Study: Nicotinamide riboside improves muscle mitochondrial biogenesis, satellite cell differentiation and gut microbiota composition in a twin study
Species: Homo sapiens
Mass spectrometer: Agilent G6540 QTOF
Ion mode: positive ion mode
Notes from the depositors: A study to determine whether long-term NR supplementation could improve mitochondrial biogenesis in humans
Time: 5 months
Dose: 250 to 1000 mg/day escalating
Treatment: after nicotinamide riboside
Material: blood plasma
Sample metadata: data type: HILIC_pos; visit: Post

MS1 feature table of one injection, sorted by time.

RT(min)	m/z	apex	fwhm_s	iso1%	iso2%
10.69	708.509	2.0e3	4	53	19
10.69	165.113	6.4e2	10	-	-
10.69	282.279	4.7e2	5	-	-
10.69	178.107	4.3e2	5	-	-
10.70	239.151	8.2e2	5	-	-
10.70	112.039	7.2e2	9	-	-
10.70	256.175	6.9e2	3	-	-
10.70	694.495	5.4e2	4	-	-
10.70	563.468	5.2e2	3	-	-
10.70	582.589	4.6e2	4	-	-
10.71	239.148	8.9e2	19	-	-
10.71	707.491	6.7e2	5	-	-
10.71	593.595	5.8e2	7	-	-
10.71	382.376	4.6e2	9	-	-
10.71	132.075	4.3e2	4	-	-
10.72	728.601	4.2e2	2	-	-
10.73	107.070	4.0e2	10	-	-
10.74	168.123	1.9e3	31	-	-
10.74	550.628	6.0e2	6	-	-
10.74	782.645	4.2e2	7	-	-
10.75	111.055	6.1e2	19	-	-
10.76	227.175	6.8e2	7	-	-
10.76	756.628	5.6e2	6	-	-
10.77	172.956	7.6e2	11	-	-
10.77	123.083	5.1e2	10	-	-
10.77	139.048	4.2e2	17	-	-
10.78	152.099	5.4e2	4	-	-
10.78	812.696	4.5e2	5	59	-
10.80	256.176	5.9e2	10	-	-
10.80	211.088	5.3e2	6	-	-
10.80	235.001	4.1e2	4	-	-
10.83	683.602	5.7e2	8	-	-
10.83	234.097	4.6e2	7	-	-
10.84	700.623	7.0e2	5	-	-
10.85	684.607	5.0e2	5	-	-
10.85	782.720	4.1e2	7	-	-
10.86	89.060	6.5e2	20	-	-
10.86	820.739	5.5e2	6	-	-
10.86	821.738	5.2e2	7	-	-
10.86	834.752	4.7e2	9	-	-
10.86	123.055	4.5e2	13	-	-
10.87	701.635	4.8e2	6	-	-
10.88	237.231	3.9e2	4	-	-
10.89	850.783	5.3e2	9	-	-
10.89	234.222	4.3e2	5	-	-
10.90	824.768	5.7e2	4	-	-
10.90	822.754	5.6e2	7	-	-
10.90	279.160	4.8e2	2	-	-
10.90	297.242	4.5e2	10	-	-
10.90	874.786	3.8e2	8	-	-
10.91	848.770	5.3e2	8	-	-
10.91	294.208	4.9e2	5	-	-
10.92	902.815	5.6e2	12	-	-
10.93	149.023	4.2e2	4	-	-
10.94	161.070	6.1e2	3	-	-
10.94	183.101	5.0e2	10	-	-
10.94	152.117	4.7e2	15	-	-
10.96	469.394	6.0e2	12	-	-
10.97	227.177	9.1e2	7	-	-
10.97	716.546	4.6e2	6	-	-
10.99	334.308	8.7e2	9	-	-
10.99	429.340	5.2e2	13	-	-
10.99	711.207	4.3e2	8	-	-
10.99	408.330	4.3e2	10	-	-
10.99	199.130	3.7e2	8	-	-
11.00	354.336	7.4e2	47	-	-
11.00	200.201	4.0e2	11	-	-
11.00	110.059	3.9e2	12	-	-
11.01	243.208	6.2e2	7	-	-
11.02	277.200	7.0e2	7	-	-
11.02	385.352	6.7e2	11	-	-
11.02	659.512	6.6e2	16	-	-
11.02	394.319	5.3e2	3	-	-
11.02	240.196	4.9e2	7	-	-
11.02	388.254	4.0e2	5	-	-
11.02	283.178	3.9e2	8	-	-
11.03	311.186	5.8e2	7	-	-
11.03	223.987	5.0e2	23	-	-
11.03	498.402	4.9e2	4	-	-
11.03	235.134	4.7e2	9	-	-
11.03	708.508	3.8e2	14	-	-
11.04	300.203	5.7e2	5	-	-
11.04	528.428	5.0e2	7	-	-
11.04	147.055	4.5e2	9	-	-
11.04	645.495	4.3e2	28	-	-
11.05	234.099	5.0e2	8	-	-
11.06	193.144	6.3e2	9	-	-
11.06	251.156	6.1e2	18	-	-
11.06	364.306	5.5e2	16	-	-
11.06	344.227	4.3e2	13	-	-
11.06	322.285	4.1e2	3	-	-
11.07	571.458	1.0e3	20	-	-
11.07	419.311	4.4e2	7	-	-
11.07	440.380	4.1e2	15	-	-
11.08	125.089	7.3e2	6	-	-
11.08	306.278	5.2e2	10	-	-
11.09	422.347	5.4e2	18	-	-
11.09	234.096	5.0e2	11	-	-
11.09	245.195	4.9e2	9	-	-
11.09	272.224	4.8e2	5	-	-
11.09	297.238	3.9e2	4	-	-
11.10	337.324	6.2e2	14	-	-
11.10	243.131	4.8e2	5	-	-
11.10	213.146	4.8e2	9	-	-
11.11	288.252	4.2e2	13	-	-
11.11	382.331	3.8e2	4	-	-
11.12	309.298	8.7e2	24	-	-
11.12	137.071	7.6e2	18	-	-
11.12	429.337	5.9e2	10	-	-
11.12	230.175	4.5e2	9	-	-
11.12	226.125	4.2e2	9	-	-
11.13	279.158	6.1e2	2	-	-
11.13	195.182	4.2e2	9	-	-
11.15	229.199	1.1e3	24	-	-
11.15	454.370	4.6e2	12	-	-
11.15	256.228	4.6e2	16	-	-
11.16	133.078	5.9e2	12	-	-
11.16	283.172	5.2e2	6	-	-
11.17	365.345	8.8e2	15	-	-
11.17	337.323	7.9e2	4	-	-
11.17	256.263	7.8e2	14	-	-
11.17	165.111	4.5e2	11	-	-
11.17	349.294	4.0e2	4	-	-
11.18	256.176	6.4e2	6	-	-
11.18	396.357	6.0e2	5	-	-
11.18	294.209	5.5e2	10	-	-
11.18	498.398	5.2e2	9	-	-
11.18	484.398	4.7e2	5	-	-
11.18	437.376	4.5e2	4	-	-
11.20	290.283	6.7e2	9	-	-
11.20	547.399	5.7e2	11	-	-
11.20	228.229	5.4e2	4	-	-
11.20	484.385	5.2e2	6	-	-
11.20	200.167	4.9e2	6	-	-
11.20	508.547	4.1e2	13	-	-
11.20	659.519	4.1e2	4	-	-
11.20	225.123	3.9e2	13	-	-
11.20	200.200	3.9e2	4	-	-
11.20	341.357	3.8e2	15	-	-
11.21	572.454	6.6e2	4	-	-
11.21	193.142	6.0e2	3	-	-
11.21	178.122	5.1e2	6	-	-
11.21	542.425	5.1e2	17	-	-
11.21	272.258	4.9e2	25	-	-
11.22	227.174	1.7e3	8	-	-
11.23	395.357	1.7e3	26	-	-
11.23	124.039	6.7e2	9	-	-
11.23	383.402	3.9e2	6	-	-
11.23	294.206	3.8e2	9	-	-
11.24	214.181	8.9e2	17	-	-
11.24	243.206	6.7e2	17	-	-
11.24	659.510	6.6e2	19	-	-
11.24	676.675	6.5e2	7	-	-
11.24	484.407	5.6e2	6	-	-
11.24	230.174	5.5e2	12	-	-
11.24	421.352	4.6e2	5	-	-
11.24	336.272	3.9e2	6	-	-
11.24	199.180	3.8e2	7	-	-
11.25	282.279	1.1e3	21	-	-
11.25	195.185	7.4e2	22	-	-
11.25	251.153	5.3e2	5	-	-
11.25	288.254	5.3e2	7	-	-
11.25	255.207	5.0e2	26	-	-
11.25	300.223	4.5e2	6	-	-
11.26	366.373	9.5e2	53	-	-
11.26	172.169	6.1e2	5	-	-
11.26	601.469	5.6e2	13	-	-
11.26	107.070	4.5e2	9	-	-
11.26	309.227	4.0e2	9	-	-
11.26	211.091	4.0e2	9	-	-
11.26	369.348	3.9e2	9	-	-
11.26	197.154	3.8e2	7	-	-
11.27	260.159	4.1e2	5	-	-
11.27	172.097	4.0e2	7	-	-
11.28	213.144	7.8e2	4	-	-
11.28	297.242	5.3e2	15	-	-
11.28	732.548	4.9e2	10	-	-
11.28	138.102	4.7e2	15	-	-
11.28	306.279	4.4e2	4	-	-
11.28	703.539	4.2e2	31	-	-
11.28	153.104	4.2e2	6	-	-
11.29	365.344	5.6e2	10	-	-
11.30	410.347	5.7e2	6	-	-
11.30	786.201	4.2e2	21	-	-
11.30	759.574	4.1e2	20	-	-
11.30	392.291	4.1e2	10	-	-
11.30	237.167	4.1e2	7	-	-
11.31	408.332	6.0e2	15	-	-
11.31	213.140	5.7e2	6	-	-
11.31	406.205	5.7e2	14	-	-
11.31	206.139	4.9e2	9	-	-
11.31	172.133	4.4e2	29	-	-
11.32	528.433	4.6e2	16	-	-
11.33	758.570	7.5e2	24	-	-
11.33	138.055	4.7e2	9	-	-
11.33	498.417	4.0e2	4	-	-
11.33	244.262	4.0e2	9	-	-
11.35	484.389	6.1e2	5	-	-
11.35	280.240	5.0e2	4	-	-
11.36	300.203	7.1e2	9	-	-
